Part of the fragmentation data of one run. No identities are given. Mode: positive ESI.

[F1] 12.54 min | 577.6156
1) 234.942 9
2) 465.043 25
3) 476.993 18
4) 493.180 18
5) 493.934 12
6) 495.155 100
7) 496.038 34
8) 529.063 9
9) 531.204 25
10) 535.139 10
11) 557.321 14
12) 559.350 26
13) 560.362 25
14) 575.271 21

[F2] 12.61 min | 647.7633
1) 317.083 89
2) 317.995 12
3) 335.067 71
4) 336.005 8
5) 489.256 6
6) 511.273 4
7) 548.313 4
8) 563.149 7
9) 565.115 7
10) 611.504 5
11) 627.567 4
12) 629.349 100
13) 630.366 33
14) 631.317 8

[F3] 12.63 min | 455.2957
1) 184.047 9
2) 185.028 15
3) 185.928 8
4) 310.187 15
5) 311.168 16
6) 312.098 21
7) 313.197 100
8) 315.146 8
9) 384.928 8
10) 430.336 9
11) 437.132 13
12) 437.361 8
13) 451.397 8
14) 453.311 13

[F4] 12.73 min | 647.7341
1) 317.035 100
2) 318.065 17
3) 335.022 9
4) 336.100 9
5) 386.055 6
6) 473.768 5
7) 527.449 6
8) 563.078 9
9) 565.104 11
10) 583.419 5
11) 585.417 6
12) 629.407 19
13) 630.475 5
14) 631.235 10

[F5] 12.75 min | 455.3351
1) 173.087 6
2) 199.959 8
3) 243.959 8
4) 270.211 7
5) 280.803 6
6) 311.143 18
7) 312.188 39
8) 313.282 100
9) 314.260 6
10) 325.210 10
11) 407.838 6
12) 437.267 7
13) 438.961 7
14) 453.342 15

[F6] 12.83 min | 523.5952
1) 365.124 22
2) 366.081 9
3) 381.109 5
4) 403.052 14
5) 463.135 100
6) 464.107 30
7) 465.140 6

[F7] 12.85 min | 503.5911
1) 266.097 21
2) 329.116 7
3) 336.927 13
4) 339.013 100
5) 340.001 18
6) 340.874 13
7) 418.302 7
8) 420.127 11
9) 421.035 83
10) 422.002 31
11) 457.025 29
12) 458.057 7
13) 469.179 7
14) 501.210 8

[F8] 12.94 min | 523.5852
1) 177.045 20
2) 195.991 14
3) 265.085 14
4) 280.991 18
5) 283.076 11
6) 365.123 39
7) 403.054 19
8) 404.127 14
9) 441.190 24
10) 463.024 100
11) 463.141 30
12) 464.106 30
13) 495.402 15
14) 505.182 33

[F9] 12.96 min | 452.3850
1) 184.062 5
2) 310.250 13
3) 312.247 100
4) 313.299 22

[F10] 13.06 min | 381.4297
1) 133.146 63
2) 255.959 100

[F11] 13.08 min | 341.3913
1) 103.040 10
2) 109.086 38
3) 110.850 11
4) 123.063 38
5) 124.997 21
6) 135.085 14
7) 137.049 15
8) 149.115 10
9) 165.172 9
10) 266.849 12
11) 285.133 100
12) 286.130 21
13) 328.991 18
14) 338.960 12

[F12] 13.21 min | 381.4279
1) 139.897 100
2) 144.084 75
3) 164.926 21
4) 219.022 49
5) 224.082 18
6) 283.115 93
7) 292.114 24
8) 337.135 5
9) 339.053 33

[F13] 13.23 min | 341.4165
1) 109.062 73
2) 151.048 100
3) 180.146 34
4) 186.178 92
5) 214.178 39
6) 278.866 53
7) 285.145 20
8) 314.334 66

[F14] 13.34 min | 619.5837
1) 263.022 25
2) 284.929 5
3) 320.090 38
4) 321.073 14
5) 419.001 83
6) 420.003 14
7) 485.104 100
8) 486.140 23
9) 487.155 5
10) 537.104 5
11) 600.494 7
12) 601.276 9
13) 603.224 8
14) 616.507 5

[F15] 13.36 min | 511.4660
1) 226.920 100
2) 228.882 39
3) 256.243 20
4) 270.099 25
5) 282.986 23
6) 310.115 19
7) 345.015 24
8) 427.061 48
9) 427.510 23
10) 427.815 36
11) 464.155 21
12) 465.987 25
13) 478.182 31
14) 486.241 20

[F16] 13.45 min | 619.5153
1) 319.037 38
2) 320.075 81
3) 321.088 100
4) 337.249 26
5) 418.846 27
6) 419.036 17
7) 463.202 23
8) 485.152 71
9) 535.056 21
10) 537.137 42
11) 537.969 19
12) 554.991 19
13) 570.967 20
14) 603.298 29

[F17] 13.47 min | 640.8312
1) 283.169 100
2) 284.148 13
3) 323.053 12
4) 397.143 11
5) 501.205 12
6) 570.522 16
7) 574.118 11
8) 592.922 19
9) 593.249 9
10) 595.333 31
11) 620.424 22
12) 621.395 32
13) 622.368 23
14) 638.713 14

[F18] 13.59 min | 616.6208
1) 309.139 40
2) 318.064 15
3) 319.087 53
4) 320.098 100
5) 321.058 31
6) 323.865 7
7) 331.068 24
8) 334.068 8
9) 414.977 6
10) 469.109 12
11) 483.225 7
12) 515.209 7
13) 587.366 6
14) 597.358 14

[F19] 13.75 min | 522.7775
1) 181.053 22
2) 270.149 55
3) 270.302 23
4) 277.303 15
5) 298.249 100
6) 299.055 30
7) 299.231 22
8) 310.960 16
9) 401.147 18
10) 419.178 16
11) 458.988 22
12) 476.021 17
13) 477.187 34
14) 506.865 15

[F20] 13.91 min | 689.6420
1) 352.975 4
2) 381.007 4
3) 425.048 12
4) 469.076 6
5) 507.156 100
6) 508.179 32
7) 515.264 14
8) 563.139 23
9) 564.191 7
10) 603.258 53
11) 604.253 20
12) 605.148 9

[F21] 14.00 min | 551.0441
1) 233.053 4
2) 261.022 5
3) 298.181 100
4) 299.278 33
5) 323.866 8
6) 341.928 5
7) 401.022 9
8) 472.936 5
9) 483.210 11
10) 496.772 4
11) 505.207 5
12) 534.303 5

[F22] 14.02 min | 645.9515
1) 264.975 6
2) 336.966 6
3) 381.082 14
4) 419.017 11
5) 425.031 8
6) 463.125 100
7) 464.151 31
8) 513.207 11
9) 519.133 42
10) 520.173 15
11) 559.208 30
12) 560.151 9
13) 561.137 5
14) 643.391 5

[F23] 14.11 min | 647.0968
1) 264.897 9
2) 336.859 7
3) 337.984 8
4) 380.931 10
5) 391.061 11
6) 418.945 16
7) 463.135 52
8) 464.082 19
9) 465.071 8
10) 513.180 22
11) 519.175 17
12) 520.189 9
13) 559.225 8
14) 645.434 100

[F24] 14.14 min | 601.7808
1) 248.958 20
2) 264.973 20
3) 292.989 19
4) 337.009 11
5) 352.991 12
6) 380.923 17
7) 419.082 90
8) 420.110 22
9) 475.030 100
10) 476.083 27
11) 515.129 72
12) 516.112 16
13) 582.510 13
14) 583.517 14

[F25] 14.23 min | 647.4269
1) 347.115 5
2) 440.840 9
3) 463.107 6
4) 465.027 6
5) 475.112 11
6) 476.116 6
7) 477.291 7
8) 489.302 6
9) 577.928 5
10) 600.241 6
11) 602.241 6
12) 627.314 6
13) 629.424 16
14) 645.387 100

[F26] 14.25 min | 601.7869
1) 248.986 44
2) 266.107 31
3) 415.078 29
4) 419.066 64
5) 474.990 95
6) 476.054 74
7) 515.158 33
8) 517.253 33
9) 518.997 26
10) 582.451 100
11) 582.661 91
12) 583.280 85
13) 583.598 51
14) 599.361 46

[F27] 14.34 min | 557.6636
1) 264.929 28
2) 279.919 23
3) 293.084 25
4) 327.053 23
5) 362.022 36
6) 371.050 70
7) 430.777 20
8) 431.074 48
9) 431.924 59
10) 474.953 100
11) 510.179 21
12) 537.241 27
13) 539.146 28
14) 555.397 24

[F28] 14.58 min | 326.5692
1) 183.897 23
2) 186.142 100
3) 187.053 10

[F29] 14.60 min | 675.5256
1) 284.967 14
2) 388.957 100
3) 390.081 20
4) 390.957 18
5) 418.975 79
6) 419.971 13
7) 515.288 21
8) 541.252 99
9) 542.269 30
10) 645.343 13
11) 646.326 12
12) 657.405 47
13) 658.358 21
14) 670.400 15

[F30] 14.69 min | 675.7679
1) 200.898 15
2) 226.839 17
3) 388.920 64
4) 389.889 13
5) 418.966 74
6) 419.983 24
7) 501.157 26
8) 515.223 30
9) 541.191 100
10) 543.170 14
11) 591.222 15
12) 657.366 18
13) 658.168 13
14) 658.400 22

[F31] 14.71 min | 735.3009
1) 385.100 22
2) 501.221 74
3) 501.787 5
4) 502.247 41
5) 518.191 6
6) 519.176 46
7) 520.131 30
8) 652.640 11
9) 653.304 100
10) 654.302 49
11) 654.991 5
12) 655.245 7
13) 691.408 5
14) 733.498 9

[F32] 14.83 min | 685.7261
1) 272.929 11
2) 401.991 10
3) 405.072 22
4) 494.147 12
5) 513.170 12
6) 515.246 100
7) 551.176 10
8) 597.487 8
9) 604.148 9
10) 615.246 10
11) 616.423 18
12) 640.314 26
13) 653.397 16
14) 683.326 37

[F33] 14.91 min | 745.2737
1) 607.300 11
2) 608.250 7
3) 663.438 100
4) 664.068 5
5) 664.364 58
6) 665.374 8
7) 676.358 6

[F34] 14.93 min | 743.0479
1) 607.314 16
2) 608.271 18
3) 663.397 100
4) 663.918 4
5) 664.393 42

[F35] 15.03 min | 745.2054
1) 607.371 15
2) 608.335 7
3) 609.382 5
4) 663.393 100
5) 664.390 48
6) 665.374 12

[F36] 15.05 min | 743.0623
1) 607.309 24
2) 608.369 14
3) 663.358 100
4) 664.388 35

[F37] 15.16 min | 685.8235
1) 405.108 36
2) 473.053 84
3) 476.928 36
4) 479.959 35
5) 497.305 27
6) 559.219 44
7) 572.272 31
8) 596.209 52
9) 616.348 41
10) 617.525 55
11) 647.397 57
12) 667.520 57
13) 683.293 100
14) 683.657 66

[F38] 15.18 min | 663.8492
1) 495.174 25
2) 496.128 14
3) 551.240 87
4) 552.213 35
5) 607.323 100
6) 608.298 24

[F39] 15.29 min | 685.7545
1) 286.973 18
2) 382.178 16
3) 400.272 16
4) 487.960 17
5) 597.205 16
6) 599.303 14
7) 611.273 17
8) 615.319 58
9) 615.702 18
10) 616.512 100
11) 640.362 46
12) 667.647 14
13) 669.459 19
14) 683.312 36

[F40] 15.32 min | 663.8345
1) 495.112 20
2) 496.147 17
3) 551.244 83
4) 552.219 29
5) 581.392 4
6) 607.277 100
7) 608.240 14

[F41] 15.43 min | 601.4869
1) 288.115 6
2) 348.982 100
3) 349.921 6
4) 350.204 6
5) 414.868 5
6) 416.053 5
7) 459.255 13
8) 525.115 5
9) 543.524 5
10) 546.321 11
11) 570.366 5
12) 581.085 7
13) 583.241 5
14) 599.581 9

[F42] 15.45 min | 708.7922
1) 551.124 6
2) 607.328 27
3) 608.313 17
4) 663.413 100
5) 664.385 34

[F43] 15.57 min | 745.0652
1) 473.366 6
2) 489.053 6
3) 490.148 7
4) 525.303 6
5) 552.209 7
6) 565.179 8
7) 603.390 8
8) 607.061 8
9) 607.322 14
10) 645.459 6
11) 663.386 100
12) 664.449 61
13) 665.472 19
14) 729.428 8

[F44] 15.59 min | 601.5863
1) 317.116 24
2) 349.009 100
3) 350.005 36
4) 358.147 26
5) 403.272 27
6) 414.916 42
7) 443.178 24
8) 459.159 29
9) 475.166 24
10) 487.101 36
11) 519.616 29
12) 521.023 25
13) 521.279 30
14) 523.212 35

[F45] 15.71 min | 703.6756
1) 309.115 16
2) 388.901 30
3) 390.013 17
4) 418.974 39
5) 531.144 23
6) 569.330 100
7) 570.113 33
8) 570.406 28
9) 571.358 18
10) 659.278 16
11) 661.464 15
12) 685.346 54
13) 701.342 28
14) 701.541 22

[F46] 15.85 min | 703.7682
1) 262.928 38
2) 270.022 40
3) 418.773 94
4) 419.059 72
5) 437.272 51
6) 503.128 69
7) 530.115 45
8) 569.351 69
9) 570.274 69
10) 621.410 100
11) 622.288 75
12) 643.053 48
13) 659.335 35
14) 685.459 35

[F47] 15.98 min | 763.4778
1) 547.931 5
2) 562.238 6
3) 680.740 10
4) 681.414 100
5) 681.975 9
6) 682.385 63
7) 683.215 13
8) 683.350 7
9) 703.511 6

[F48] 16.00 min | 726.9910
1) 547.314 4
2) 561.219 13
3) 663.338 4
4) 664.373 6
5) 681.393 100
6) 682.402 30

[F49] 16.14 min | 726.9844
1) 216.991 7
2) 463.022 9
3) 541.067 7
4) 542.741 7
5) 543.316 16
6) 547.297 9
7) 559.994 7
8) 561.026 8
9) 562.360 14
10) 663.152 13
11) 681.415 100
12) 682.391 60
13) 684.490 8
14) 724.724 20

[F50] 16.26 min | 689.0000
1) 266.960 39
2) 297.022 52
3) 298.178 80
4) 348.959 57
5) 390.835 100
6) 405.116 62
7) 406.959 43
8) 408.991 49
9) 417.053 59
10) 562.273 64
11) 582.181 72
12) 605.395 59
13) 641.554 41
14) 686.460 74

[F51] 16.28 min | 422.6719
1) 134.056 17
2) 148.027 17
3) 149.028 7
4) 239.036 5
5) 322.089 17
6) 329.149 5
7) 336.122 100
8) 337.103 24
9) 337.330 6
10) 338.229 11
11) 350.117 10
12) 365.306 5
13) 377.022 5
14) 407.241 9

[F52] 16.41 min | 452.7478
1) 172.163 12
2) 184.117 5
3) 310.288 13
4) 312.239 100
5) 313.249 12
6) 340.241 4

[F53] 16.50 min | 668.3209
1) 586.337 100
2) 587.319 90
3) 588.314 16

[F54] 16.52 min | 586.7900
1) 474.174 82
2) 475.182 29
3) 530.251 100
4) 531.239 25

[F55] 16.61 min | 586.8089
1) 371.110 6
2) 474.188 100
3) 475.176 20
4) 480.990 4
5) 503.147 5
6) 503.850 5
7) 504.962 4
8) 529.430 5
9) 530.286 92
10) 531.053 11
11) 531.275 30

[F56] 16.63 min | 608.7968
1) 193.021 9
2) 307.022 9
3) 371.116 9
4) 389.928 10
5) 437.058 25
6) 457.178 8
7) 480.772 16
8) 504.804 12
9) 524.191 30
10) 539.304 11
11) 548.044 9
12) 561.315 11
13) 563.898 10
14) 606.535 100

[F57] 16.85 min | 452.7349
1) 239.042 4
2) 272.209 4
3) 310.223 18
4) 312.204 100
5) 313.203 38
6) 406.959 4
7) 435.087 8

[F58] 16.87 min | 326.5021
1) 186.116 100
2) 187.129 34
3) 256.804 15
4) 282.116 10

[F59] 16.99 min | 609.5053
1) 290.960 59
2) 381.022 41
3) 404.434 50
4) 428.509 68
5) 480.116 66
6) 509.179 45
7) 527.168 100
8) 527.772 50
9) 535.303 47
10) 540.053 44
11) 541.024 41
12) 550.334 59
13) 576.397 58
14) 593.032 77

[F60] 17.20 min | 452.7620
1) 254.178 9
2) 258.116 4
3) 264.991 10
4) 269.023 5
5) 310.066 4
6) 310.276 28
7) 312.201 100
8) 313.241 4
9) 408.146 5
10) 437.335 4

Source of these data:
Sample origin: Fungi
Instrument: amaZon X
Preparation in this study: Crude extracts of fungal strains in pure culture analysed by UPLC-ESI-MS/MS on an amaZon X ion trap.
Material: crude extract of pure fungal culture
Method: UPLC-ESI-MS/MS, amaZon X
Setting: root endosphere isolate
Project: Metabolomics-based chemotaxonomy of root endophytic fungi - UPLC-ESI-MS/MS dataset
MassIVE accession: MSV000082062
